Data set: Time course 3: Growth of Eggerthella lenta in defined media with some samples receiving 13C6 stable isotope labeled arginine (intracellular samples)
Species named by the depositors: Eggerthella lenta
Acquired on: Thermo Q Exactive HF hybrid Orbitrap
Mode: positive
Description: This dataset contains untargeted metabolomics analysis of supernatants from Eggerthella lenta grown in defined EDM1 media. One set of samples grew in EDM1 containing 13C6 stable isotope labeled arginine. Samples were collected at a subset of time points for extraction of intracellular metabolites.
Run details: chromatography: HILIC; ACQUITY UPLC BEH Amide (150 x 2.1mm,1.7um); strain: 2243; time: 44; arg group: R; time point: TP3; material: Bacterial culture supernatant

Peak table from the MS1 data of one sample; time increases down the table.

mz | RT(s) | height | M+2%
214.9721 | 576 | 1.9e5 | -
213.2129 | 576 | 1.6e5 | -
215.1044 | 576 | 1.2e5 | -
119.0856 | 576 | 7.6e4 | -
321.1068 | 576 | 7.3e4 | -
196.1868 | 576 | 6.5e4 | -
200.0738 | 576 | 6.0e4 | -
540.3317 | 576 | 5.4e4 | -
439.0655 | 576 | 5.0e4 | -
88.0216 | 576 | 4.1e4 | -
155.0792 | 576 | 3.6e5 | -
214.0327 | 577 | 3.5e5 | -
113.0710 | 577 | 1.6e5 | -
116.0782 | 577 | 1.4e5 | -
115.0916 | 577 | 1.3e5 | -
196.1190 | 577 | 6.2e4 | -
195.1221 | 578 | 6.2e4 | -
213.9742 | 578 | 6.0e4 | -
177.0614 | 578 | 4.2e4 | -
191.1142 | 578 | 9.8e4 | -
196.1543 | 578 | 8.9e4 | -
284.9936 | 578 | 7.6e4 | -
114.1278 | 578 | 4.0e4 | -
198.1769 | 579 | 2.1e5 | -
215.1508 | 579 | 5.2e4 | -
419.0840 | 579 | 5.2e4 | -
373.0151 | 579 | 4.8e4 | -
214.1244 | 579 | 1.1e5 | -
286.9938 | 579 | 9.3e4 | -
282.0579 | 579 | 8.6e4 | -
235.0222 | 579 | 7.3e4 | -
78.0421 | 579 | 6.1e4 | -
196.2223 | 579 | 4.3e4 | -
134.0812 | 580 | 6.9e4 | -
384.9711 | 580 | 5.0e4 | -
214.2105 | 580 | 4.2e4 | -
95.0492 | 581 | 3.4e5 | -
140.9958 | 581 | 1.5e5 | -
145.9546 | 581 | 9.7e4 | -
114.9563 | 581 | 4.6e4 | -
184.9856 | 581 | 6.2e5 | 46
143.9592 | 582 | 2.3e5 | -
141.9835 | 582 | 7.8e4 | -
293.9078 | 582 | 6.4e4 | -
116.9719 | 582 | 5.7e4 | -
142.9914 | 582 | 5.2e4 | -
197.1005 | 582 | 4.0e4 | -
195.9313 | 582 | 4.0e4 | -
139.9881 | 583 | 2.3e5 | -
236.9568 | 583 | 9.7e4 | -
98.9614 | 583 | 8.1e4 | -
158.0194 | 583 | 6.4e4 | -
70.0652 | 583 | 4.8e5 | -
60.0446 | 583 | 3.4e5 | -
161.9697 | 583 | 5.6e4 | -
139.0503 | 583 | 4.4e4 | -
196.1802 | 584 | 1.6e5 | -
106.0863 | 584 | 1.0e5 | -
198.1956 | 584 | 6.5e4 | -
158.0347 | 584 | 5.1e4 | -
90.0551 | 585 | 5.3e5 | -
664.1183 | 585 | 5.9e4 | -
214.0293 | 586 | 2.4e5 | -
78.0422 | 586 | 6.9e4 | -
214.0528 | 586 | 6.8e4 | -
213.9685 | 586 | 3.8e4 | -
584.8595 | 586 | 3.9e4 | -
158.0241 | 587 | 1.5e5 | -
195.1229 | 587 | 4.1e4 | -
60.0446 | 588 | 4.4e5 | -
106.0498 | 588 | 5.2e4 | -
214.0597 | 588 | 1.5e5 | -
198.1769 | 589 | 2.8e5 | -
196.1615 | 589 | 2.3e5 | -
86.0601 | 589 | 1.7e5 | -
114.0663 | 589 | 1.4e5 | -
291.9069 | 589 | 1.4e5 | -
185.9834 | 589 | 1.1e5 | -
144.9570 | 589 | 7.5e4 | -
196.2194 | 589 | 7.5e4 | -
118.0674 | 589 | 6.8e4 | -
157.0838 | 589 | 5.6e4 | -
141.1024 | 589 | 4.9e4 | -
196.1592 | 589 | 2.4e5 | -
193.9298 | 589 | 1.3e5 | -
348.8579 | 589 | 7.7e4 | -
370.8400 | 589 | 7.7e4 | -
64.0159 | 589 | 5.5e4 | -
150.1277 | 589 | 4.3e4 | -
118.0883 | 589 | 3.9e4 | -
214.0295 | 590 | 2.6e5 | -
197.1684 | 590 | 9.5e4 | -
214.2030 | 590 | 5.3e4 | -
272.8628 | 591 | 4.1e4 | -
95.0492 | 592 | 4.3e5 | -
142.9482 | 592 | 1.6e5 | -
196.1836 | 592 | 9.0e4 | -
220.8915 | 592 | 6.7e4 | -
228.2322 | 592 | 5.1e4 | -
313.8890 | 592 | 4.0e4 | -
213.2073 | 592 | 1.3e5 | -
214.0325 | 593 | 3.6e5 | -
214.1438 | 593 | 2.1e5 | -
608.0897 | 593 | 1.0e5 | -
158.0187 | 593 | 5.5e4 | -
231.1303 | 594 | 6.7e4 | -
176.1033 | 594 | 2.9e5 | -
181.1391 | 594 | 1.9e5 | -
159.0765 | 594 | 1.3e5 | -
122.0813 | 594 | 9.8e4 | -
60.2578 | 594 | 6.1e4 | -
118.0692 | 594 | 5.9e4 | -
263.0134 | 595 | 4.4e5 | -
95.0492 | 595 | 4.0e5 | -
114.0915 | 595 | 3.5e5 | -
70.0653 | 595 | 2.8e5 | -
88.0758 | 595 | 2.0e5 | -
105.0700 | 595 | 1.1e5 | -
392.9277 | 595 | 8.9e4 | -
294.9508 | 595 | 7.6e4 | -
196.1521 | 595 | 7.0e4 | -
60.2568 | 595 | 5.6e4 | -
200.0744 | 595 | 5.2e4 | -
214.1472 | 595 | 3.5e5 | -
214.9724 | 595 | 1.8e5 | -
196.1561 | 595 | 1.1e5 | -
197.1681 | 595 | 9.6e4 | -
214.2111 | 595 | 5.9e4 | -
106.0499 | 595 | 5.0e4 | -
265.0091 | 595 | 4.9e4 | -
195.1235 | 595 | 4.8e4 | -
206.0669 | 595 | 4.1e4 | -
105.0449 | 596 | 2.1e5 | -
204.0865 | 596 | 1.1e5 | -
215.0775 | 596 | 6.4e4 | -
220.1704 | 596 | 4.8e4 | -
178.0353 | 596 | 3.9e4 | -
234.9479 | 597 | 7.1e4 | -
291.8980 | 597 | 4.3e4 | -
87.0918 | 599 | 1.3e5 | -
142.9388 | 599 | 9.9e4 | -
214.9777 | 599 | 7.9e4 | -
78.0422 | 599 | 6.9e4 | -
159.0266 | 599 | 5.3e4 | -
196.2221 | 599 | 4.8e4 | -
606.8723 | 599 | 4.5e4 | -
60.0446 | 600 | 4.0e5 | -
182.1905 | 601 | 5.0e4 | -
95.0492 | 601 | 4.6e5 | -
120.1035 | 601 | 3.9e5 | -
136.0619 | 601 | 1.8e5 | -
61.0399 | 601 | 1.6e5 | -
133.0318 | 601 | 4.7e4 | -
213.9667 | 601 | 4.1e4 | -
214.1443 | 602 | 3.0e5 | -
214.0532 | 602 | 8.7e4 | -
214.1329 | 602 | 7.8e4 | -
348.8581 | 603 | 4.7e4 | -
239.1496 | 603 | 3.8e4 | -
214.1088 | 604 | 4.5e5 | -
60.0446 | 604 | 4.0e5 | -
198.1768 | 604 | 2.5e5 | -
88.0757 | 604 | 2.0e5 | -
216.0809 | 604 | 1.3e5 | -
196.1867 | 604 | 7.2e4 | -
198.1956 | 604 | 6.2e4 | -
196.1508 | 604 | 5.9e4 | -
606.8721 | 604 | 4.0e4 | -
215.1051 | 605 | 1.2e5 | -
215.1511 | 605 | 4.0e4 | -
313.0163 | 606 | 8.4e4 | -
196.1802 | 606 | 1.7e5 | -
291.9068 | 606 | 1.1e5 | -
102.1278 | 607 | 2.1e5 | -
110.0088 | 607 | 1.4e5 | -
628.3842 | 607 | 4.0e4 | -
105.0448 | 608 | 1.9e5 | -
151.0354 | 608 | 1.8e5 | -
78.0422 | 608 | 5.4e4 | -
181.9881 | 608 | 4.3e4 | -
106.0497 | 608 | 3.9e4 | -
140.9618 | 608 | 9.7e4 | -
158.0212 | 608 | 5.9e4 | -
220.8915 | 609 | 7.3e4 | -
370.8402 | 609 | 4.9e4 | -
236.9568 | 609 | 4.8e4 | -
159.0266 | 609 | 4.5e4 | -
200.0746 | 610 | 4.4e4 | -
214.1501 | 610 | 2.2e5 | -
214.0637 | 610 | 1.4e5 | -
213.9678 | 610 | 4.4e4 | -
214.9722 | 612 | 1.7e5 | -
213.2126 | 612 | 1.6e5 | -
215.1049 | 612 | 1.0e5 | -
214.1248 | 612 | 7.3e4 | -
214.0397 | 612 | 6.9e4 | -
214.1302 | 612 | 6.3e4 | -
159.0265 | 612 | 5.3e4 | -
214.1469 | 613 | 3.4e5 | -
214.0350 | 613 | 2.1e5 | -
70.0652 | 613 | 2.1e5 | -
196.1802 | 613 | 1.6e5 | -
214.0285 | 613 | 1.3e5 | -
128.0194 | 613 | 8.4e4 | -
119.0856 | 613 | 7.4e4 | -
196.2212 | 613 | 6.3e4 | -
213.8669 | 613 | 4.8e4 | -
132.1044 | 613 | 4.7e4 | -
228.2317 | 613 | 4.1e4 | -
154.0445 | 613 | 4.0e4 | -
60.0446 | 613 | 4.4e5 | -
198.1769 | 613 | 2.2e5 | -
61.0398 | 613 | 1.7e5 | -
214.0228 | 613 | 5.1e4 | -
118.0690 | 613 | 4.9e4 | -
262.9076 | 613 | 4.0e4 | -
213.2070 | 614 | 1.1e5 | -
214.2043 | 614 | 6.2e4 | -
216.0734 | 614 | 5.3e4 | -
106.0498 | 614 | 4.8e4 | -
195.1231 | 614 | 4.0e4 | -
214.1190 | 615 | 1.4e5 | -
214.0568 | 615 | 1.1e5 | -
214.1399 | 615 | 7.7e4 | -
196.1494 | 615 | 3.9e4 | -
88.0758 | 615 | 1.9e5 | -
198.1949 | 616 | 7.2e4 | -
198.1768 | 617 | 2.7e5 | -
214.0532 | 617 | 6.7e4 | -
60.0446 | 618 | 4.9e5 | -
136.0620 | 618 | 1.7e5 | -
214.0603 | 618 | 1.4e5 | -
142.9482 | 618 | 1.3e5 | -
214.0496 | 619 | 8.5e4 | -
213.9762 | 619 | 6.3e4 | -
215.0356 | 619 | 4.9e4 | -
220.1705 | 619 | 3.7e4 | -
61.0399 | 620 | 1.7e5 | -
197.1680 | 620 | 9.8e4 | -
119.0856 | 620 | 8.1e4 | -
158.0194 | 620 | 7.6e4 | -
195.1227 | 620 | 4.8e4 | -
170.1175 | 620 | 3.9e4 | -
90.0551 | 621 | 5.6e5 | -
120.1035 | 621 | 3.9e5 | -
120.0809 | 621 | 3.1e5 | -
70.0653 | 621 | 2.3e5 | -
105.0448 | 621 | 2.2e5 | -
100.1122 | 621 | 1.6e5 | -
196.1526 | 621 | 6.7e4 | -
78.0422 | 621 | 6.0e4 | -
101.0791 | 621 | 1.4e5 | -
214.2038 | 621 | 5.6e4 | -
223.0546 | 621 | 3.7e4 | -
198.1769 | 622 | 2.6e5 | -
214.9779 | 622 | 9.9e4 | -
213.8661 | 623 | 4.0e4 | -
214.1447 | 623 | 3.5e5 | -
88.0758 | 623 | 2.0e5 | -
214.0275 | 623 | 1.2e5 | -
231.1302 | 623 | 7.8e4 | -
159.0267 | 623 | 5.4e4 | -
84.9598 | 624 | 4.3e5 | -
214.0704 | 624 | 4.2e5 | -
214.0568 | 624 | 1.1e5 | -
214.1256 | 624 | 1.0e5 | -
562.8459 | 624 | 4.0e4 | -
214.1293 | 625 | 7.0e4 | -
215.0774 | 625 | 5.0e4 | -
228.2317 | 625 | 3.9e4 | -
196.1798 | 626 | 1.6e5 | -
95.0492 | 626 | 5.2e5 | -
86.0601 | 626 | 2.6e5 | -
97.9689 | 626 | 2.4e5 | -
198.1769 | 626 | 2.3e5 | -
214.1356 | 626 | 6.7e4 | -
198.1957 | 626 | 6.2e4 | -
185.0230 | 626 | 4.1e4 | -
173.1284 | 626 | 3.8e4 | -
214.0340 | 627 | 3.1e5 | -
214.1495 | 627 | 2.9e5 | -
196.1615 | 627 | 2.6e5 | -
61.0398 | 627 | 1.7e5 | -
214.0503 | 627 | 7.6e4 | -
213.9682 | 627 | 5.6e4 | -
140.9973 | 627 | 4.4e4 | -
214.2097 | 628 | 5.1e4 | -
126.9897 | 629 | 5.2e4 | -
152.9473 | 629 | 4.6e4 | -
190.1230 | 629 | 4.2e4 | -
60.0446 | 630 | 4.4e5 | -
74.0601 | 630 | 2.0e5 | -
214.1197 | 630 | 1.4e5 | -
119.0855 | 630 | 7.7e4 | -
196.1836 | 630 | 6.9e4 | -
606.3707 | 630 | 5.3e4 | -
113.9638 | 631 | 1.9e5 | -
118.0688 | 631 | 5.0e4 | -
228.2319 | 631 | 3.8e4 | -
214.1449 | 632 | 3.2e5 | -
214.1327 | 632 | 5.0e4 | -
214.9775 | 632 | 1.1e5 | -
213.2074 | 632 | 1.1e5 | -
119.0856 | 632 | 7.4e4 | -
219.0481 | 632 | 6.3e4 | -
303.8843 | 632 | 5.1e4 | -
70.0652 | 633 | 2.0e5 | -
214.0567 | 633 | 1.1e5 | -
106.0494 | 633 | 3.9e4 | -
198.1768 | 634 | 2.0e5 | -
215.1047 | 634 | 1.3e5 | -
214.1253 | 634 | 8.3e4 | -
214.1395 | 634 | 7.8e4 | -
167.0129 | 634 | 4.8e5 | -
214.0320 | 634 | 3.9e5 | -
143.9970 | 634 | 2.5e5 | -
107.0704 | 634 | 1.3e5 | -
196.1192 | 634 | 7.0e4 | -
216.0733 | 634 | 6.4e4 | -
214.9169 | 634 | 4.5e4 | -
628.3844 | 634 | 4.3e4 | -
120.1035 | 635 | 3.8e5 | -
74.0601 | 635 | 2.0e5 | -
271.9171 | 635 | 8.3e4 | -
195.1228 | 635 | 5.8e4 | -
204.9185 | 635 | 5.6e4 | -
220.1704 | 635 | 5.1e4 | -
129.9791 | 635 | 4.5e4 | -
216.0808 | 636 | 1.2e5 | -
177.9580 | 636 | 9.8e4 | -
197.1682 | 636 | 8.8e4 | -
218.9836 | 636 | 4.8e4 | -
60.0446 | 636 | 5.5e5 | -
196.1794 | 636 | 1.7e5 | -
127.0867 | 636 | 6.6e4 | -
78.0422 | 636 | 6.6e4 | -
158.0357 | 636 | 5.2e4 | -
95.0492 | 637 | 5.3e5 | -
90.0551 | 637 | 4.7e5 | -
86.0601 | 637 | 2.5e5 | -
113.9638 | 637 | 2.2e5 | -
196.1804 | 637 | 1.5e5 | -
102.1278 | 637 | 1.4e5 | -
198.1960 | 637 | 6.2e4 | -
196.1869 | 637 | 5.7e4 | -
323.8887 | 637 | 3.9e4 | -
584.8595 | 637 | 3.8e4 | -
105.0448 | 638 | 2.1e5 | -
61.0399 | 638 | 1.7e5 | -
215.0774 | 638 | 6.0e4 | -
214.2086 | 639 | 5.6e4 | -
214.0568 | 640 | 7.5e4 | -
213.9746 | 640 | 6.9e4 | -
214.0703 | 640 | 4.5e5 | -
196.1836 | 640 | 6.8e4 | -
298.8779 | 640 | 5.0e4 | -
150.1278 | 640 | 3.9e4 | -
80.0495 | 640 | 3.8e4 | -
214.0312 | 641 | 3.7e5 | -
196.1524 | 641 | 7.5e4 | -
198.1960 | 641 | 5.8e4 | -
132.1045 | 641 | 4.6e4 | -
100.0789 | 641 | 3.8e4 | -
60.0446 | 641 | 4.0e5 | -
213.2071 | 641 | 1.2e5 | -
214.9776 | 641 | 1.0e5 | -
119.0855 | 641 | 8.5e4 | -
78.0422 | 641 | 7.5e4 | -
540.3316 | 641 | 4.9e4 | -
61.0398 | 642 | 2.0e5 | -
214.1286 | 642 | 6.3e4 | -
230.8902 | 643 | 5.9e4 | -
72.0809 | 643 | 5.6e5 | -
218.1534 | 646 | 6.2e4 | -
88.9526 | 646 | 4.1e4 | -
214.1227 | 647 | 8.7e4 | -
214.0334 | 647 | 4.2e5 | -
214.0531 | 647 | 7.9e4 | -
214.0675 | 648 | 3.9e5 | -
198.1769 | 648 | 2.9e5 | -
214.1436 | 648 | 2.3e5 | -
197.1681 | 648 | 8.7e4 | -
158.0194 | 648 | 6.1e4 | -
214.2123 | 648 | 5.8e4 | -
215.0770 | 648 | 5.0e4 | -
214.1304 | 649 | 6.2e4 | -
151.0965 | 650 | 3.9e4 | -
90.0551 | 650 | 5.5e5 | -
88.0758 | 650 | 2.3e5 | -
158.0227 | 650 | 1.3e5 | -
106.0496 | 650 | 4.3e4 | -
60.0446 | 651 | 5.4e5 | -
61.0399 | 651 | 2.7e5 | -
233.1220 | 651 | 6.8e4 | -
196.1796 | 651 | 1.9e5 | -
198.1959 | 651 | 7.3e4 | -
173.1283 | 651 | 4.0e4 | -
214.0704 | 652 | 4.5e5 | -
214.1122 | 652 | 2.7e5 | -
198.1769 | 652 | 2.5e5 | -
